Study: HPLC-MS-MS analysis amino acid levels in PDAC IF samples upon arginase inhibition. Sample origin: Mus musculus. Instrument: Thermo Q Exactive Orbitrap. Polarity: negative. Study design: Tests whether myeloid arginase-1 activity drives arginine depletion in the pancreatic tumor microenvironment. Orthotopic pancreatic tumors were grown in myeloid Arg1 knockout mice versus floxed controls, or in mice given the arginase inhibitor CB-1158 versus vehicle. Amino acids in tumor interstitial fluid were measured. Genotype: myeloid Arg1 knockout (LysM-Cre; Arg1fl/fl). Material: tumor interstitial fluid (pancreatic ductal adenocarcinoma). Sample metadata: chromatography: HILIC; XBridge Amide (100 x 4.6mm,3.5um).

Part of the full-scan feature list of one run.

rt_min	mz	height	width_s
5.49	379.2492	8.0e4	9
5.49	233.1181	7.6e4	6
5.49	345.2286	7.5e4	6
5.49	329.2337	7.4e4	7
5.49	199.1340	7.4e4	13
5.49	283.1915	7.2e4	7
5.49	285.2071	6.8e4	7
5.49	192.0828	6.4e4	8
5.49	197.1184	6.2e4	7
5.49	283.0955	5.9e4	6
5.49	227.1290	5.9e4	10
5.49	287.2227	5.6e4	7
5.49	360.3122	5.5e4	6
5.49	449.1952	5.4e4	6
5.49	126.0560	4.7e4	17
5.49	349.2029	4.5e4	6
5.49	153.0557	4.4e4	11
5.49	155.0715	4.3e4	14
5.49	250.1449	4.1e4	6
5.49	199.0906	3.9e4	8
5.49	309.2071	3.9e4	7
5.49	87.0203	3.5e4	11
5.49	201.1131	3.3e4	10
5.49	202.9883	2.8e4	9
5.49	239.1290	2.4e4	12
5.52	101.0607	3.0e5	13
5.52	389.1916	2.7e5	9
5.52	114.0197	2.2e5	10
5.52	205.0353	1.9e5	10
5.52	178.0511	1.7e5	7
5.52	209.0820	1.6e5	7
5.52	173.1184	1.6e5	10
5.52	164.0354	1.4e5	9
5.52	226.1449	1.1e5	6
5.52	229.0577	1.0e5	6
5.52	193.1081	1.0e5	7
5.52	134.0610	6.7e4	6
5.52	95.0251	6.7e4	39
5.52	433.2213	4.7e4	6
5.52	127.0766	4.5e4	17
5.52	367.2133	4.1e4	7
5.52	255.1602	3.8e4	10
5.52	162.0562	3.2e4	7
5.54	355.2241	2.6e5	8
5.54	487.2370	2.1e5	7
5.54	389.2102	5.1e4	9
5.54	99.0199	2.5e4	102
5.56	171.1028	6.8e5	13
5.56	498.2894	1.2e5	13
5.56	153.0194	3.0e4	10
5.59	195.0792	6.8e5	9
5.59	225.1608	2.7e5	10
5.59	79.9575	2.7e5	9
5.59	288.1564	1.3e5	9
5.59	136.0117	1.2e5	10
5.59	271.1662	1.0e5	10
5.59	327.0394	9.5e4	9
5.59	80.9655	6.2e4	9
5.59	232.9893	5.1e4	7
5.59	421.2478	4.5e4	6
5.59	154.0370	4.4e4	7
5.59	395.2751	2.7e4	11
5.59	222.1136	2.7e4	7
5.61	115.0764	6.2e5	10
5.61	361.1804	5.5e5	9
5.61	359.1900	1.1e5	13
5.61	369.0960	1.0e5	9
5.61	257.1759	6.5e4	20
5.61	268.1664	5.3e4	11
5.61	60.0196	4.4e4	10
5.61	147.0123	2.5e4	6
5.61	140.9688	2.3e4	9
5.63	121.0408	2.5e5	11
5.63	148.9243	1.0e5	10
5.63	150.9224	7.8e4	11
5.63	141.0218	6.4e4	42
5.63	181.0618	5.0e4	11
5.63	61.0202	4.5e4	7
5.63	393.2285	3.6e4	14
5.63	237.0980	3.6e4	9
5.63	164.9864	3.2e4	6
5.63	191.1078	3.1e4	40
5.63	365.2470	2.8e4	20
5.63	169.8342	2.7e4	14
5.63	209.9342	2.1e4	24
5.63	167.8367	2.1e4	13
5.66	341.2085	3.3e5	11
5.66	204.1241	4.6e4	13
5.66	267.0274	4.1e4	14
5.66	286.9118	2.5e4	7
5.66	112.9994	1.9e4	12
5.68	208.9347	1.8e5	30
5.68	474.2646	1.7e5	14
5.68	248.0962	6.1e4	13
5.68	240.1008	6.0e4	10
5.68	391.9778	5.0e4	33
5.68	139.0765	5.0e4	17
5.68	208.9752	4.8e4	19
5.68	245.1183	2.9e4	10
5.68	266.1606	2.9e4	7
